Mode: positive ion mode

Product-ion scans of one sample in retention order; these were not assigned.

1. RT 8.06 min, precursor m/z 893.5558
87.0457 4
89.0614 4
230.1462 6
539.2444 100
540.2410 47
615.2556 26
616.2558 6
623.5055 5
893.5627 36

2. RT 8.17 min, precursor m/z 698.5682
76.0379 5
81.0720 5
109.1000 5
133.1042 5
135.1173 8
149.1348 5
151.1107 8
177.1267 6
177.1631 6
184.0739 9
187.1497 6
201.1648 6
203.1833 5
215.1824 5
217.1930 5
240.1617 4
243.2122 4
245.1894 5
254.1702 5
306.2834 10
308.2248 5
323.2724 38
324.2776 17
334.2425 8
341.2835 48
342.2877 12
416.3151 100
417.3190 34
418.3255 8
523.5289 4
559.4691 5
695.5209 5
695.5616 7
695.9871 6
696.1898 7
696.5989 9

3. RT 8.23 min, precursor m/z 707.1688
73.0487 1
147.0626 1
149.0459 1
184.0747 3
223.0647 3
225.0593 2
269.0002 1
281.0498 3
282.0504 2
283.0500 2
285.0121 1
286.0116 1
299.0618 3
300.0642 2
301.0575 2
342.0193 1
343.0141 1
355.0687 5
356.0681 4
357.0677 5
358.0708 2
359.0265 2
360.0283 1
361.0215 2
371.1079 1
372.1026 1
373.1006 2
429.0915 1
431.0842 3
432.0908 1
534.5204 1
536.5322 1
705.0032 1
705.3986 1
705.5425 3
707.1695 100

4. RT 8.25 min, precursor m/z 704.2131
73.0482 8
149.0461 13
184.0741 25
223.0647 56
224.0638 11
225.0428 20
267.0007 20
281.0519 25
282.0531 6
283.0489 8
285.0112 33
286.0088 8
287.0062 7
297.0811 11
298.0819 8
299.0623 33
300.0614 8
301.0598 6
341.0206 27
342.0222 7
355.0689 100
356.0703 48
357.0670 24
358.0688 9
359.0291 39
360.0309 11
371.1007 33
372.1017 6
373.0993 7
417.3207 8
429.0870 25
430.0873 12
432.0824 6
445.1226 7
534.5219 10
701.5719 7

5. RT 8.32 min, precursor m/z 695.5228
76.0405 6
119.0866 3
121.1022 4
135.1199 3
149.1325 8
158.0836 6
159.1180 3
161.1336 4
163.1118 4
163.1496 5
177.1269 4
187.1471 4
189.1641 4
205.1588 6
217.1939 4
226.1443 4
227.1793 4
240.1625 3
252.1611 7
266.1777 4
320.2184 3
323.2743 39
324.2762 7
334.2392 5
337.2336 10
338.2384 5
341.2847 62
342.2872 7
414.3015 4
416.3169 100
417.3187 17
522.5208 5
693.4553 4
693.5070 5
693.5659 15
695.5203 74

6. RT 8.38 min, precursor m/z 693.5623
158.0836 5
171.1148 6
173.1309 7
203.1796 6
253.1934 11
271.2077 8
308.2590 12
313.2719 6
321.2436 5
323.2744 17
341.2840 32
353.2683 9
395.3019 7
416.3147 35
463.3558 7
522.5205 7
661.1630 6
690.5286 7
690.5688 6
691.3737 7
691.4932 7
691.5574 21
693.5610 100

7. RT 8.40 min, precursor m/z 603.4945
133.1103 3
252.2679 3
253.2153 4
334.2403 16
352.2452 4
585.4811 3
586.4556 9
587.4573 3
601.4252 4
601.4773 9
601.5148 7
603.4949 100

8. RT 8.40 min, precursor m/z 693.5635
107.0873 5
147.1186 4
149.1324 4
215.1801 4
255.2115 4
271.2040 4
308.2614 7
323.2729 13
341.2852 8
353.2650 9
395.2946 5
416.3165 13
522.5221 13
634.4380 4
690.5795 6
691.3615 7
691.5204 8
691.5698 10
691.6147 6
693.5642 100

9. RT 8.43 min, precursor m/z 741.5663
117.0920 5
131.0469 5
175.1440 4
306.2830 5
313.2746 4
331.0234 3
379.2812 5
387.3358 3
428.2582 4
433.2378 5
447.3617 4
448.3629 3
465.3603 3
573.4887 5
680.5513 3
705.1970 4
725.6181 4
738.4819 4
738.5638 8
739.5574 8
741.5645 100

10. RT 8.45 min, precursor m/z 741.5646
109.1028 4
114.0866 3
131.0491 8
136.0635 3
165.0906 3
177.0914 3
184.0741 3
195.0020 6
306.2816 4
313.2694 7
335.2196 3
339.2897 4
379.2859 5
415.1971 4
423.3887 4
433.2380 6
447.3616 5
459.3249 3
465.3719 5
585.2579 3
599.4899 3
681.5477 5
738.5565 7
739.4883 5
739.5444 10
739.5900 9
741.5652 100

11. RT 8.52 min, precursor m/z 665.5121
121.0992 7
215.1802 4
219.1767 4
284.8117 6
311.2958 6
439.2006 6
494.4886 4
495.2650 17
496.2703 3
551.3274 12
599.5076 4
605.4837 4
606.5128 4
607.4097 4
608.3986 4
642.7054 4
662.4783 4
662.5455 11
663.4576 6
663.4973 7
663.5441 10
665.5093 100

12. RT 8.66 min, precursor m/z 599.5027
95.0855 2
107.0855 3
253.2185 5
295.1532 3
312.3254 4
558.0192 3
596.4230 3
596.5904 3
597.4723 3
599.5013 100

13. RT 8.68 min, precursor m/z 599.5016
179.0058 2
179.1067 2
264.2667 3
321.2440 3
334.2401 4
557.5055 3
558.0139 4
596.5959 2
599.5003 100

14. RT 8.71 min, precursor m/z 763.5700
184.0746 5
464.2848 3
599.5001 13
600.5074 5
625.5128 9
626.5189 4
627.5277 2
744.5712 2
760.5269 5
760.5864 2
761.5481 4
761.5968 4
763.5707 100

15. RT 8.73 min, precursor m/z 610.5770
81.0723 6
93.0725 3
95.0857 3
97.1014 3
107.0872 7
121.1043 5
135.1199 6
149.1317 3
191.1821 3
247.2436 7
252.2650 4
256.2634 3
264.2685 28
265.2719 6
282.2812 37
283.2739 8
310.3128 3
328.3218 14
329.3306 4
355.0682 3
574.5600 7
575.5618 7
576.5647 4
592.4914 5
592.5679 100
593.5704 50
594.5707 12
608.4144 3
608.5341 4
610.5765 8

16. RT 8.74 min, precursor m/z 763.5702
101.0733 2
151.1163 2
184.0730 4
201.1662 2
464.2865 2
599.4998 13
600.5072 5
625.5162 18
626.5206 8
760.3062 2
760.5365 3
760.8455 2
761.4606 2
761.5734 4
763.5705 100

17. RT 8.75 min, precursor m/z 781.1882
149.0428 1
184.0723 1
221.0867 1
223.0631 2
224.0675 2
225.0636 3
266.9990 2
281.0523 2
283.0491 2
285.0124 1
286.0097 1
287.0086 1
299.0642 4
300.0664 3
301.0597 2
341.0195 3
343.0188 2
355.0700 9
356.0718 7
357.0708 8
358.0670 2
359.0299 2
360.0291 2
361.0284 2
371.1034 1
372.1027 2
373.0996 2
429.0899 3
430.0857 2
431.0866 2
445.1195 1
447.1181 1
615.4982 6
616.4932 2
625.5177 1
781.1868 100

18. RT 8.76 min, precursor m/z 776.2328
73.0480 6
147.0670 4
149.0447 11
167.0564 6
221.0822 4
223.0636 27
224.0661 5
225.0497 8
267.0021 15
281.0522 23
282.0537 8
283.0483 5
285.0117 16
297.0839 7
299.0638 33
300.0630 9
301.0605 4
341.0193 27
342.0162 8
343.0185 6
355.0714 100
356.0712 33
357.0714 11
359.0291 28
360.0318 6
361.0265 7
371.1033 29
372.1055 13
373.0978 5
415.0419 4
416.0327 3
429.0913 19
430.0933 10
431.0870 6
445.1146 3
774.7141 4

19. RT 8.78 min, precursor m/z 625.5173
331.9552 2
393.9713 4
413.9787 2
455.9889 3
475.9944 4
477.9907 6
540.0065 16
541.0115 3
558.0167 5
622.0293 100
623.0328 28
625.5162 3

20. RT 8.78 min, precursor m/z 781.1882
148.0058 3
175.1330 3
184.0731 7
187.0412 3
223.0666 5
225.0432 6
225.0710 3
281.0547 6
282.0507 5
286.0071 5
297.0829 3
299.0605 7
343.0147 4
355.0702 13
356.0690 7
357.0681 8
358.0689 4
359.0363 5
371.1003 3
372.1007 3
373.1025 4
429.0952 4
464.2878 4
615.4981 39
616.4926 9
625.5104 5
778.5827 5
779.4993 4
779.6039 4
781.1864 100

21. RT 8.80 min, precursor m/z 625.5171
331.9547 2
393.9717 4
413.9775 3
415.9750 2
455.9899 3
475.9946 4
477.9903 6
540.0071 15
541.0090 3
558.0164 5
622.0293 100
623.0320 28
625.5167 6

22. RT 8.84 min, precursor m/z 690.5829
95.0851 3
109.1036 2
123.0423 3
125.0963 2
126.1378 2
135.1159 2
147.1162 5
158.0832 6
161.1335 3
163.1538 3
177.1261 2
189.1627 3
201.1661 7
215.1813 4
238.1446 2
252.1530 2
321.2571 4
339.2656 6
410.3465 14
411.3467 4
414.3004 26
415.3031 5
416.3096 3
428.3522 16
429.3568 6
552.5441 5
625.5170 26
626.5164 5
627.5174 4
672.5777 6
673.5763 3
687.4039 3
687.5460 5
688.2739 2
688.5630 3
690.5826 100

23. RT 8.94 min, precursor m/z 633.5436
135.1196 1
177.1662 1
237.2229 1
321.2416 13
322.2431 1
323.2585 33
324.2616 7
325.2614 1
333.2771 2
359.2968 1
618.6144 1
630.5002 1
630.5648 1
631.4037 1
631.5258 19
633.5441 100

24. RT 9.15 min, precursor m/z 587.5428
81.0697 4
83.0874 4
93.0704 4
97.1030 4
107.0864 6
109.1025 8
119.0877 6
121.1034 5
123.0429 4
135.1190 5
165.1291 16
205.1581 8
262.2556 5
308.3000 7
348.2557 4
393.9641 7
430.3807 5
455.9884 12
475.9944 14
494.0074 5
558.0196 100
559.0214 4
566.5304 23
567.5342 8
568.5410 6
585.4498 4
585.5331 7
587.5507 7

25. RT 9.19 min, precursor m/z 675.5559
117.0942 3
132.1051 6
185.0105 2
271.2053 4
305.2536 2
337.1690 3
339.2687 3
355.2631 4
356.2708 2
393.3004 36
394.3140 3
398.3062 3
435.2928 6
587.5010 15
588.5053 12
590.4833 3
672.4907 3
673.4274 2
675.5576 100

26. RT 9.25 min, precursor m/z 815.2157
73.0472 6
147.0678 8
149.0460 16
150.0496 6
167.0571 7
207.0332 9
221.0856 26
222.0878 6
225.0448 10
226.0442 4
239.0959 18
240.0993 5
267.0028 12
281.0526 41
282.0537 9
283.0513 7
285.0116 18
299.0647 29
300.0634 13
301.0605 9
326.9713 5
341.0205 15
342.0174 5
344.9711 5
355.0712 100
356.0723 35
357.0698 15
358.0691 5
359.0309 11
360.0370 5
415.0387 17
416.0333 6
417.0493 4
429.0900 8
430.0930 4
503.1095 4

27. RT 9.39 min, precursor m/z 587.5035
95.0509 7
121.1034 2
173.1320 2
267.9387 2
269.9409 2
273.0227 3
303.2686 3
305.2457 11
305.2818 2
306.2496 2
331.9543 2
351.9567 3
393.9739 4
411.9792 2
413.9777 4
455.9876 7
475.9945 13
496.0108 2
558.0189 73
559.0182 7
560.0294 3
584.4846 3
585.0634 2
585.4822 2
585.5427 2
585.9825 2
587.5014 100

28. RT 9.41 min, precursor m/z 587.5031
81.0705 2
123.0438 2
123.1166 2
163.1121 2
173.1346 2
177.1257 2
301.2537 2
303.2697 2
305.2480 9
305.2898 3
306.2514 2
308.2939 2
393.9708 3
413.9762 3
433.9878 2
455.9882 4
475.9955 7
494.0123 2
495.9985 3
558.0176 54
559.0212 4
585.0712 2
585.5146 2
587.5023 100

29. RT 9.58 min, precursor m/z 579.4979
223.0949 3
268.3047 11
280.2686 4
562.5845 4
577.3570 3
577.3956 4
579.4976 100

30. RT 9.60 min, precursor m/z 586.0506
109.1024 3
252.2697 4
270.2806 4
308.2969 100
309.2888 9
310.3143 3
326.3097 24
328.3233 3
393.9754 2
475.9955 5
524.5044 4
525.5027 2
558.0208 23
559.0202 4
586.0486 10
